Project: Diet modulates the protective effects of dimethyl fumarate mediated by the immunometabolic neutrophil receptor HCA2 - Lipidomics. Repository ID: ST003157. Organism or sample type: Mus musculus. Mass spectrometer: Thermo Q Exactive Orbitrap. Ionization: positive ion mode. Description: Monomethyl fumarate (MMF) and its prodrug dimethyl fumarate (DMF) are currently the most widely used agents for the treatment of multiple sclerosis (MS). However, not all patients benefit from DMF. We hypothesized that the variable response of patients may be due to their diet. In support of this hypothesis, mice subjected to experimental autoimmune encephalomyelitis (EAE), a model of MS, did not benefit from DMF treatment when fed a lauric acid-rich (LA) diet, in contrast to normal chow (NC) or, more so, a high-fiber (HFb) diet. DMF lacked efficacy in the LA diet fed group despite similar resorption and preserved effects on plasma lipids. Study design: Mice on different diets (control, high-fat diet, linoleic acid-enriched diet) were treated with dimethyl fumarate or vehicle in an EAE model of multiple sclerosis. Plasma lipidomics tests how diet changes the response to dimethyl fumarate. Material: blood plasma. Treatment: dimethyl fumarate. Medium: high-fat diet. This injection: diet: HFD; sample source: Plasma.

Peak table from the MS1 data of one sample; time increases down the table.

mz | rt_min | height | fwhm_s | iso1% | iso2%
727.502 | 4.67 | 9.1e5 | 9 | - | -
698.476 | 4.67 | 7.7e5 | 9 | 39 | -
705.520 | 4.67 | 6.5e5 | 11 | 44 | -
577.483 | 4.67 | 5.6e5 | 12 | 39 | -
694.443 | 4.67 | 5.0e5 | 7 | 33 | -
639.457 | 4.67 | 4.2e5 | 10 | 34 | -
525.311 | 4.67 | 2.0e5 | 15 | 33 | -
741.552 | 4.67 | 1.8e5 | 9 | - | -
742.440 | 4.67 | 1.7e5 | 9 | - | -
546.353 | 4.70 | 5.7e6 | 10 | 28 | 5
487.279 | 4.70 | 1.3e6 | 10 | 25 | -
950.637 | 4.70 | 1.1e6 | 9 | 69 | 27
518.322 | 4.70 | 1.1e6 | 12 | 25 | -
615.459 | 4.70 | 8.4e5 | 10 | 38 | -
617.475 | 4.70 | 7.9e5 | 13 | 38 | -
455.334 | 4.70 | 5.8e5 | 9 | 22 | 30
612.505 | 4.70 | 4.2e5 | 7 | 35 | -
542.322 | 4.70 | 4.2e5 | 10 | 27 | -
495.343 | 4.70 | 3.7e5 | 9 | - | -
637.442 | 4.70 | 3.6e5 | 9 | 45 | -
459.248 | 4.70 | 3.2e5 | 12 | 26 | -
517.387 | 4.70 | 2.8e5 | 10 | - | -
562.327 | 4.70 | 2.5e5 | 10 | - | -
566.321 | 4.70 | 2.3e5 | 12 | - | -
517.324 | 4.70 | 2.0e5 | 17 | - | -
541.386 | 4.70 | 1.9e5 | 12 | - | -
339.154 | 4.70 | 1.9e5 | 15 | - | -
539.369 | 4.70 | 1.9e5 | 12 | - | -
790.559 | 4.74 | 4.2e5 | 15 | 46 | -
587.428 | 4.74 | 2.8e5 | 7 | - | -
597.449 | 4.74 | 2.8e5 | 12 | 33 | -
453.318 | 4.74 | 2.8e5 | 13 | - | -
812.543 | 4.74 | 2.6e5 | 15 | 38 | -
633.470 | 4.74 | 2.4e5 | 10 | 41 | -
457.960 | 4.74 | 2.2e5 | 36 | - | -
568.478 | 4.77 | 3.8e5 | 9 | - | -
626.415 | 4.77 | 3.4e5 | 6 | - | -
780.552 | 4.77 | 1.8e5 | 13 | - | -
578.417 | 4.80 | 6.0e6 | 9 | 35 | 6
600.399 | 4.80 | 3.2e6 | 9 | 34 | 8
515.310 | 4.80 | 2.2e6 | 8 | 25 | -
310.310 | 4.80 | 8.8e5 | 9 | 28 | -
590.358 | 4.80 | 7.0e5 | 11 | 30 | -
641.462 | 4.80 | 6.2e5 | 11 | 30 | -
642.371 | 4.80 | 4.9e5 | 12 | 32 | -
619.613 | 4.80 | 4.0e5 | 6 | - | -
541.326 | 4.80 | 4.0e5 | 11 | - | -
725.519 | 4.80 | 2.7e5 | 15 | 51 | -
332.292 | 4.80 | 2.4e5 | 6 | - | -
519.403 | 4.80 | 1.9e5 | 13 | - | -
858.354 | 4.80 | 1.8e5 | 40 | - | -
619.480 | 4.82 | 5.3e5 | 9 | 31 | -
534.391 | 4.82 | 4.6e5 | 9 | 40 | -
788.545 | 4.82 | 3.1e5 | 24 | 41 | -
810.528 | 4.82 | 2.3e5 | 24 | - | -
683.506 | 4.82 | 1.7e5 | 12 | - | -
681.494 | 4.82 | 1.7e5 | 6 | - | -
413.265 | 4.85 | 6.5e5 | 9 | 25 | -
702.213 | 4.85 | 6.1e5 | 9 | 69 | 55
379.281 | 4.85 | 4.3e5 | 9 | - | -
524.451 | 4.85 | 2.9e5 | 9 | - | -
507.365 | 4.85 | 2.7e5 | 13 | - | -
1012.649 | 4.85 | 1.9e5 | 21 | - | -
659.482 | 4.85 | 1.9e5 | 6 | 59 | -
928.597 | 4.85 | 1.7e5 | 23 | - | -
645.496 | 4.90 | 2.8e5 | 15 | - | -
480.426 | 4.90 | 2.2e5 | 7 | - | -
393.297 | 4.94 | 2.6e6 | 9 | 24 | -
844.935 | 4.94 | 1.8e5 | 20 | - | -
412.320 | 4.94 | 1.7e5 | 9 | - | -
371.315 | 4.94 | 1.7e5 | 7 | - | -
336.325 | 4.96 | 3.9e5 | 9 | - | -
871.551 | 4.96 | 2.2e5 | 37 | - | -
827.525 | 4.96 | 2.2e5 | 48 | - | -
827.324 | 4.96 | 1.9e5 | 22 | - | -
800.707 | 4.96 | 1.7e5 | 20 | - | -
884.569 | 4.96 | 1.7e5 | 29 | - | -
604.433 | 5.00 | 2.3e6 | 11 | 35 | 7
1006.661 | 5.00 | 2.3e6 | 8 | 68 | 23
1011.615 | 5.00 | 1.7e6 | 10 | 59 | -
473.317 | 5.00 | 1.5e6 | 10 | 34 | -
368.424 | 5.00 | 1.3e6 | 10 | 25 | -
1027.590 | 5.00 | 4.8e5 | 10 | 65 | -
626.415 | 5.00 | 3.6e5 | 11 | 35 | -
715.245 | 5.00 | 2.9e5 | 10 | 36 | -
919.583 | 5.00 | 2.9e5 | 26 | - | -
571.429 | 5.00 | 2.6e5 | 8 | - | -
511.376 | 5.00 | 2.5e5 | 14 | - | -
853.540 | 5.00 | 2.2e5 | 55 | - | -
1034.658 | 5.00 | 2.1e5 | 26 | - | -
836.129 | 5.00 | 2.1e5 | 39 | - | -
401.341 | 5.00 | 2.0e5 | 6 | - | -
845.135 | 5.00 | 1.9e5 | 17 | - | -
849.547 | 5.00 | 1.9e5 | 56 | - | -
593.441 | 5.00 | 1.8e5 | 11 | - | -
835.928 | 5.00 | 1.8e5 | 20 | - | -
952.602 | 5.00 | 1.7e5 | 43 | - | -
831.534 | 5.00 | 1.7e5 | 38 | - | -
765.486 | 5.00 | 1.7e5 | 23 | - | -
853.940 | 5.00 | 1.7e5 | 35 | - | -
875.965 | 5.00 | 1.7e5 | 20 | - | -
836.537 | 5.00 | 1.7e5 | 29 | - | -
866.757 | 5.00 | 1.6e5 | 34 | - | -
836.331 | 5.00 | 1.6e5 | 23 | - | -
999.576 | 5.02 | 2.1e6 | 8 | 61 | 26
511.282 | 5.02 | 1.4e6 | 12 | 28 | -
552.309 | 5.02 | 1.2e6 | 10 | 30 | -
369.351 | 5.02 | 9.9e5 | 8 | 30 | -
579.270 | 5.02 | 9.2e5 | 12 | 32 | -
1067.564 | 5.02 | 7.5e5 | 8 | 64 | -
647.258 | 5.02 | 7.5e5 | 12 | 37 | -
495.299 | 5.02 | 5.8e5 | 8 | - | -
784.214 | 5.02 | 3.9e5 | 8 | - | -
1135.551 | 5.02 | 3.5e5 | 8 | - | -
866.219 | 5.02 | 3.4e5 | 8 | - | -
878.267 | 5.02 | 3.3e5 | 10 | 49 | -
617.475 | 5.02 | 3.1e5 | 12 | - | -
994.622 | 5.02 | 2.8e5 | 9 | 60 | 48
631.164 | 5.02 | 2.5e5 | 13 | 58 | -
809.713 | 5.02 | 2.5e5 | 16 | - | -
856.286 | 5.02 | 2.3e5 | 12 | - | -
809.513 | 5.02 | 2.2e5 | 43 | - | -
774.492 | 5.02 | 2.1e5 | 33 | - | -
1023.654 | 5.02 | 2.0e5 | 54 | - | -
443.102 | 5.02 | 2.0e5 | 13 | - | -
1057.427 | 5.02 | 2.0e5 | 36 | - | -
791.902 | 5.02 | 2.0e5 | 19 | - | -
1046.420 | 5.02 | 1.9e5 | 46 | - | -
814.560 | 5.02 | 1.8e5 | 22 | - | -
985.635 | 5.02 | 1.8e5 | 60 | - | -
818.319 | 5.02 | 1.8e5 | 20 | - | -
941.347 | 5.02 | 1.7e5 | 27 | 86 | -
818.719 | 5.02 | 1.7e5 | 35 | - | -
963.609 | 5.02 | 1.7e5 | 17 | - | -
800.908 | 5.07 | 2.3e5 | 22 | - | -
792.103 | 5.07 | 1.8e5 | 49 | - | -
774.693 | 5.07 | 1.7e5 | 23 | - | -
992.746 | 5.16 | 2.0e5 | 9 | 58 | -
934.641 | 5.20 | 6.1e6 | 10 | 61 | 19
955.569 | 5.20 | 5.7e6 | 10 | 62 | 25
1013.401 | 5.20 | 3.4e5 | 50 | - | -
897.567 | 5.20 | 3.1e5 | 34 | - | -
948.719 | 5.20 | 3.1e5 | 7 | 58 | -
1023.906 | 5.20 | 2.8e5 | 40 | 109 | -
1012.650 | 5.20 | 2.2e5 | 31 | - | -
865.815 | 5.20 | 2.0e5 | 27 | - | -
919.331 | 5.20 | 2.0e5 | 23 | - | -
871.302 | 5.20 | 1.9e5 | 14 | - | -
893.571 | 5.20 | 1.8e5 | 41 | - | -
854.558 | 5.20 | 1.8e5 | 59 | - | -
930.337 | 5.20 | 1.7e5 | 24 | - | -
527.300 | 5.20 | 1.7e5 | 6 | - | -
908.324 | 5.20 | 1.7e5 | 24 | - | -
939.595 | 5.23 | 5.6e6 | 10 | 66 | 24
536.407 | 5.23 | 4.0e5 | 12 | 30 | -
979.627 | 5.23 | 3.0e5 | 60 | - | -
426.336 | 5.23 | 2.6e5 | 7 | - | -
1045.921 | 5.23 | 1.9e5 | 40 | - | -
1138.727 | 5.23 | 1.9e5 | 59 | - | -
897.317 | 5.23 | 1.8e5 | 22 | 90 | -
864.547 | 5.23 | 1.7e5 | 15 | - | -
958.369 | 5.26 | 4.7e5 | 53 | - | -
904.693 | 5.26 | 4.4e5 | 10 | 52 | -
991.389 | 5.26 | 4.0e5 | 51 | - | -
1024.157 | 5.26 | 3.4e5 | 47 | - | -
968.622 | 5.26 | 3.1e5 | 69 | - | -
990.635 | 5.26 | 2.7e5 | 65 | - | -
1034.913 | 5.26 | 2.5e5 | 39 | 101 | -
875.558 | 5.26 | 2.5e5 | 48 | 77 | -
902.583 | 5.26 | 2.4e5 | 55 | - | -
1057.178 | 5.26 | 1.9e5 | 37 | 106 | -
1068.940 | 5.26 | 1.9e5 | 24 | - | -
875.304 | 5.26 | 1.9e5 | 22 | - | -
1058.686 | 5.26 | 1.8e5 | 26 | - | -
592.434 | 5.28 | 6.0e5 | 12 | 39 | -
1002.395 | 5.28 | 3.5e5 | 47 | - | -
877.075 | 5.28 | 2.7e5 | 54 | - | -
1057.933 | 5.28 | 2.2e5 | 26 | 98 | -
557.457 | 5.28 | 1.8e5 | 44 | - | -
566.418 | 5.33 | 1.3e6 | 12 | 34 | -
1025.164 | 5.33 | 4.9e5 | 33 | - | -
860.667 | 5.33 | 4.8e5 | 10 | - | -
1002.144 | 5.33 | 4.7e5 | 51 | - | -
1013.151 | 5.33 | 3.5e5 | 47 | - | -
1047.178 | 5.33 | 3.1e5 | 30 | - | -
924.596 | 5.33 | 2.8e5 | 63 | - | -
1035.164 | 5.33 | 2.8e5 | 50 | 110 | -
1046.170 | 5.33 | 2.2e5 | 48 | - | -
1094.701 | 5.33 | 2.1e5 | 30 | - | -
910.094 | 5.33 | 1.9e5 | 52 | - | -
1068.686 | 5.33 | 1.8e5 | 49 | 123 | -
564.439 | 5.36 | 1.3e6 | 13 | 33 | -
1024.913 | 5.36 | 4.9e5 | 33 | 70 | -
980.131 | 5.36 | 4.8e5 | 55 | - | -
991.138 | 5.36 | 4.6e5 | 52 | - | -
980.382 | 5.36 | 4.3e5 | 51 | - | -
588.400 | 5.36 | 2.6e5 | 10 | - | -
1058.184 | 5.36 | 2.3e5 | 26 | - | -
586.421 | 5.36 | 1.9e5 | 12 | - | -
538.423 | 5.39 | 3.9e6 | 14 | 31 | 6
560.405 | 5.39 | 6.7e5 | 14 | 30 | -
816.641 | 5.39 | 5.6e5 | 9 | 48 | -
1012.900 | 5.39 | 3.0e5 | 48 | - | -
1046.927 | 5.39 | 2.9e5 | 31 | 90 | -
888.081 | 5.39 | 2.5e5 | 53 | - | -
424.320 | 5.39 | 2.4e5 | 7 | - | -
899.088 | 5.39 | 2.2e5 | 48 | - | -
1013.907 | 5.42 | 5.1e5 | 31 | 89 | -
1001.893 | 5.42 | 3.5e5 | 44 | - | -
1024.661 | 5.42 | 3.5e5 | 47 | 78 | -
854.809 | 5.42 | 1.8e5 | 26 | - | -
772.615 | 5.46 | 6.3e5 | 9 | 44 | -
936.356 | 5.46 | 4.1e5 | 57 | - | -
969.376 | 5.46 | 4.0e5 | 56 | - | -
1036.172 | 5.46 | 3.2e5 | 31 | 77 | -
935.602 | 5.46 | 2.8e5 | 61 | - | -
818.519 | 5.46 | 2.2e5 | 44 | - | -
963.631 | 5.46 | 2.2e5 | 46 | - | -
832.546 | 5.46 | 2.2e5 | 34 | - | -
952.359 | 5.46 | 1.9e5 | 43 | - | -
973.627 | 5.46 | 1.7e5 | 22 | 80 | -
1002.900 | 5.48 | 6.3e5 | 35 | 71 | -
1003.152 | 5.48 | 6.2e5 | 34 | - | -
700.492 | 5.48 | 5.3e5 | 9 | 44 | -
991.642 | 5.48 | 4.9e5 | 39 | 159 | -
947.112 | 5.48 | 4.9e5 | 42 | - | -
958.118 | 5.48 | 4.8e5 | 38 | - | -
970.885 | 5.48 | 2.0e5 | 33 | - | -
843.552 | 5.48 | 1.8e5 | 30 | - | -
728.589 | 5.51 | 9.7e5 | 10 | 38 | -
958.874 | 5.51 | 7.1e5 | 38 | - | -
980.888 | 5.51 | 7.1e5 | 38 | 76 | -
991.894 | 5.51 | 7.0e5 | 38 | 74 | -
980.635 | 5.51 | 6.3e5 | 59 | 140 | -
957.867 | 5.51 | 5.1e5 | 40 | - | -
833.049 | 5.51 | 4.7e5 | 59 | - | -
1013.656 | 5.51 | 4.6e5 | 46 | 112 | -
990.886 | 5.51 | 4.6e5 | 51 | - | -
979.880 | 5.51 | 4.4e5 | 51 | - | -
946.860 | 5.51 | 4.1e5 | 42 | 107 | -
903.085 | 5.51 | 4.0e5 | 49 | - | -
510.452 | 5.51 | 3.9e5 | 10 | - | -
925.350 | 5.51 | 3.8e5 | 48 | - | -
810.783 | 5.51 | 2.8e5 | 34 | - | -
799.776 | 5.51 | 2.6e5 | 34 | - | -
821.790 | 5.51 | 2.5e5 | 31 | - | -
832.796 | 5.51 | 2.4e5 | 36 | - | -
496.376 | 5.51 | 2.3e5 | 8 | - | -
843.802 | 5.51 | 2.2e5 | 48 | - | -
919.601 | 5.51 | 2.0e5 | 33 | - | -
788.519 | 5.51 | 1.8e5 | 27 | - | -
974.886 | 5.51 | 1.7e5 | 13 | - | -
969.881 | 5.53 | 7.2e5 | 38 | 74 | -
590.455 | 5.53 | 6.2e5 | 12 | 35 | 41
969.125 | 5.53 | 5.4e5 | 42 | 109 | -
935.854 | 5.53 | 4.8e5 | 38 | - | -
1045.679 | 5.53 | 3.2e5 | 28 | - | -
776.232 | 5.53 | 3.1e5 | 9 | - | -
1060.358 | 5.53 | 2.1e5 | 25 | - | -
1139.736 | 5.53 | 2.0e5 | 59 | - | -
575.467 | 5.53 | 2.0e5 | 51 | - | -
948.371 | 5.57 | 6.0e5 | 33 | - | -
968.874 | 5.57 | 4.1e5 | 42 | - | -
484.436 | 5.57 | 3.3e5 | 12 | - | -
946.609 | 5.57 | 3.1e5 | 57 | - | -
921.601 | 5.57 | 2.5e5 | 52 | - | -
777.764 | 5.57 | 2.0e5 | 38 | - | -
821.542 | 5.57 | 1.9e5 | 45 | - | -
684.562 | 5.59 | 8.5e5 | 10 | - | -
959.126 | 5.59 | 7.6e5 | 44 | - | -
947.616 | 5.59 | 6.2e5 | 40 | 116 | -
914.092 | 5.59 | 4.0e5 | 51 | - | -
816.575 | 5.59 | 2.8e5 | 33 | - | -
910.597 | 5.59 | 2.7e5 | 52 | 71 | -
788.770 | 5.59 | 2.4e5 | 34 | - | -
891.576 | 5.59 | 1.8e5 | 59 | - | -
1243.136 | 5.59 | 1.8e5 | 33 | - | -
612.163 | 5.59 | 1.7e5 | 16 | - | -
1001.322 | 5.63 | 3.6e5 | 33 | 166 | -
913.841 | 5.63 | 2.9e5 | 48 | 128 | -
902.834 | 5.63 | 2.7e5 | 46 | 117 | -
772.549 | 5.63 | 2.3e5 | 29 | - | -
881.073 | 5.63 | 2.3e5 | 52 | - | -
651.384 | 5.65 | 1.6e6 | 9 | - | -
624.447 | 5.65 | 1.3e6 | 10 | - | -
936.861 | 5.65 | 7.5e5 | 33 | 57 | -
947.868 | 5.65 | 7.4e5 | 43 | 23 | -
959.377 | 5.65 | 6.3e5 | 25 | - | -
936.609 | 5.65 | 5.8e5 | 43 | 113 | -
774.565 | 5.65 | 4.8e5 | 24 | 47 | -
629.402 | 5.65 | 4.4e5 | 10 | - | -
926.358 | 5.65 | 4.3e5 | 36 | - | -
925.099 | 5.65 | 4.1e5 | 51 | 122 | -
924.848 | 5.65 | 3.7e5 | 48 | - | -
1213.786 | 5.65 | 2.6e5 | 33 | 42 | -
1170.095 | 5.65 | 2.6e5 | 38 | - | -
925.524 | 5.65 | 2.6e5 | 13 | 257 | -
1030.672 | 5.65 | 2.5e5 | 28 | 149 | -
932.610 | 5.65 | 2.5e5 | 40 | 58 | -
1228.461 | 5.65 | 2.3e5 | 41 | - | -
880.821 | 5.65 | 2.0e5 | 49 | - | -
1045.348 | 5.65 | 2.0e5 | 29 | - | -
1258.146 | 5.65 | 1.9e5 | 17 | - | -
799.525 | 5.65 | 1.9e5 | 35 | - | -
870.317 | 5.65 | 1.8e5 | 56 | 132 | -
1257.811 | 5.65 | 1.7e5 | 24 | - | -
959.879 | 5.65 | 1.7e5 | 34 | - | -
647.512 | 5.70 | 2.9e6 | 12 | 41 | -
441.297 | 5.70 | 1.1e6 | 30 | 26 | -
640.536 | 5.70 | 6.7e5 | 10 | - | -
957.627 | 5.70 | 5.8e5 | 38 | - | -
914.848 | 5.70 | 5.7e5 | 32 | 72 | -
942.954 | 5.70 | 5.4e5 | 29 | - | -
915.101 | 5.70 | 5.1e5 | 32 | 61 | -
903.590 | 5.70 | 4.1e5 | 42 | 94 | -
877.326 | 5.70 | 4.1e5 | 51 | 74 | -
888.584 | 5.70 | 4.0e5 | 50 | 56 | -
986.646 | 5.70 | 3.8e5 | 30 | 150 | -
970.635 | 5.70 | 3.7e5 | 35 | - | -
1199.111 | 5.70 | 3.5e5 | 28 | 37 | -
881.829 | 5.70 | 3.4e5 | 30 | - | -
899.339 | 5.70 | 3.2e5 | 52 | 76 | -
859.563 | 5.70 | 3.0e5 | 42 | - | -
1015.996 | 5.70 | 2.8e5 | 28 | 144 | -
891.827 | 5.70 | 2.7e5 | 49 | 115 | -
892.079 | 5.70 | 2.7e5 | 50 | 147 | -
1214.121 | 5.70 | 2.4e5 | 30 | - | -
766.757 | 5.70 | 2.2e5 | 32 | - | -
870.067 | 5.70 | 2.2e5 | 55 | - | -
1199.781 | 5.70 | 2.2e5 | 29 | - | -
878.585 | 5.70 | 2.1e5 | 33 | - | -
1228.795 | 5.70 | 2.1e5 | 33 | - | -
818.535 | 5.70 | 1.9e5 | 45 | - | -
932.357 | 5.70 | 1.9e5 | 45 | 90 | -
1197.768 | 5.70 | 1.9e5 | 35 | - | -
755.561 | 5.74 | 1.7e6 | 8 | - | -
782.497 | 5.74 | 1.6e6 | 10 | 46 | -
669.494 | 5.74 | 1.5e6 | 11 | - | -
760.516 | 5.74 | 1.4e6 | 10 | 49 | -
971.970 | 5.74 | 4.1e5 | 26 | 152 | -
780.553 | 5.74 | 4.0e5 | 15 | - | -
881.577 | 5.74 | 3.1e5 | 42 | - | -
1110.050 | 5.74 | 2.1e5 | 38 | - | -
911.101 | 5.74 | 2.0e5 | 42 | 95 | -
1168.752 | 5.74 | 1.9e5 | 47 | - | -
651.402 | 5.79 | 1.4e6 | 10 | - | -
888.333 | 5.79 | 5.7e5 | 42 | 43 | -
866.319 | 5.79 | 5.6e5 | 53 | 74 | -
811.036 | 5.79 | 5.3e5 | 55 | - | -
936.105 | 5.79 | 5.2e5 | 48 | - | -
850.485 | 5.79 | 5.1e5 | 10 | - | -
653.396 | 5.79 | 4.6e5 | 10 | - | -
848.554 | 5.79 | 3.8e5 | 24 | - | -
913.269 | 5.79 | 3.1e5 | 31 | - | -
756.003 | 5.79 | 3.1e5 | 54 | - | -
1169.760 | 5.79 | 2.8e5 | 37 | 54 | -
1105.054 | 5.79 | 2.5e5 | 31 | - | -
1170.429 | 5.79 | 2.5e5 | 31 | - | -
921.352 | 5.79 | 2.4e5 | 52 | - | -
807.282 | 5.79 | 2.3e5 | 28 | - | -
1125.061 | 5.79 | 2.3e5 | 33 | 114 | -
848.810 | 5.79 | 2.3e5 | 29 | - | -
807.031 | 5.79 | 2.2e5 | 34 | - | -
893.590 | 5.79 | 2.1e5 | 44 | - | -
1212.443 | 5.79 | 1.9e5 | 42 | - | -
1228.125 | 5.79 | 1.8e5 | 41 | - | -
1022.335 | 5.79 | 1.8e5 | 50 | - | -
930.589 | 5.79 | 1.7e5 | 19 | - | -
965.622 | 5.79 | 1.7e5 | 43 | - | -
1095.040 | 5.79 | 1.7e5 | 31 | 110 | -
360.323 | 5.83 | 6.7e6 | 10 | 23 | -
697.658 | 5.83 | 2.5e6 | 8 | 49 | -
321.315 | 5.83 | 2.0e6 | 8 | - | -
628.431 | 5.83 | 7.8e5 | 15 | - | -
942.619 | 5.83 | 5.3e5 | 29 | - | -
957.295 | 5.83 | 4.3e5 | 26 | - | -
877.829 | 5.83 | 3.9e5 | 46 | 78 | -
389.973 | 5.83 | 3.5e5 | 116 | - | -
910.345 | 5.83 | 3.3e5 | 48 | 64 | -
309.278 | 5.83 | 3.2e5 | 53 | - | -
419.315 | 5.83 | 3.2e5 | 16 | - | -
1198.775 | 5.83 | 3.0e5 | 36 | - | -
867.328 | 5.83 | 2.8e5 | 25 | 59 | -
1199.445 | 5.83 | 2.7e5 | 34 | - | -
827.049 | 5.83 | 2.3e5 | 45 | - | -
457.960 | 5.83 | 2.2e5 | 96 | - | -
908.573 | 5.83 | 2.1e5 | 21 | - | -
860.069 | 5.83 | 1.9e5 | 33 | - | -
840.050 | 5.83 | 1.8e5 | 26 | - | -
1111.727 | 5.83 | 1.8e5 | 21 | - | -
606.449 | 5.88 | 4.2e6 | 15 | 39 | 7
673.528 | 5.88 | 2.1e6 | 13 | 42 | -
844.558 | 5.88 | 7.9e5 | 45 | 52 | -
855.565 | 5.88 | 6.9e5 | 49 | 59 | -
695.510 | 5.88 | 6.0e5 | 13 | 49 | -
833.802 | 5.88 | 5.2e5 | 43 | 87 | -
552.483 | 5.88 | 4.2e5 | 8 | - | -
855.062 | 5.88 | 3.8e5 | 53 | - | -
866.068 | 5.88 | 3.7e5 | 51 | 157 | -
837.550 | 5.88 | 2.9e5 | 24 | 61 | -
